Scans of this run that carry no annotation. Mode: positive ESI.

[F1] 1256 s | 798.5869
peak_list = [
    (104.1064,80),
    (132.1013,27),
    (184.0731,100),
    (795.6104,5),
    (798.5858,82)
]

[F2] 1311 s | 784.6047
peak_list = [
    (86.0960,4),
    (184.0727,100),
    (236.1482,12),
    (522.3776,9),
    (784.6019,42)
]

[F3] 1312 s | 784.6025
peak_list = [
    (86.0965,5),
    (184.0734,100),
    (236.1497,14),
    (522.3802,10),
    (784.6052,51)
]

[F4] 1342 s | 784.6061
peak_list = [
    (86.0959,3),
    (184.0733,100),
    (236.1496,15),
    (498.3759,6),
    (522.3791,7),
    (766.5734,5),
    (784.6044,46)
]

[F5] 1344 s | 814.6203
peak_list = [
    (184.0731,33),
    (236.1486,3),
    (811.6220,10),
    (814.6180,100)
]

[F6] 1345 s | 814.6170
peak_list = [
    (184.0731,31),
    (236.1497,3),
    (811.6234,11),
    (814.6168,100)
]

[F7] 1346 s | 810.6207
peak_list = [
    (86.0959,4),
    (124.9998,2),
    (184.0733,100),
    (522.3802,13),
    (524.3964,6),
    (810.6182,56)
]

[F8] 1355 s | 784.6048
peak_list = [
    (86.0965,3),
    (184.0730,100),
    (236.1487,10),
    (522.3768,7),
    (766.5699,6),
    (784.6016,41)
]

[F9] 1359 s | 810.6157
peak_list = [
    (104.1070,4),
    (184.0733,100),
    (522.3792,7),
    (810.6160,38)
]

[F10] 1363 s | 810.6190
peak_list = [
    (86.0962,4),
    (104.1076,5),
    (184.0733,100),
    (236.1495,7),
    (810.6135,35)
]

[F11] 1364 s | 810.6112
peak_list = [
    (86.0959,4),
    (104.1072,5),
    (184.0733,100),
    (522.3784,8),
    (810.6136,34)
]

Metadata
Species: Orbicella faveolata
MS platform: impact II
Preparation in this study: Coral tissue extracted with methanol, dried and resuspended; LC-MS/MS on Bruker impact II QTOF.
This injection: material: coral tissue extract; time: Fall; setting: Sand; health: healthy (SCTLD absent)
Title: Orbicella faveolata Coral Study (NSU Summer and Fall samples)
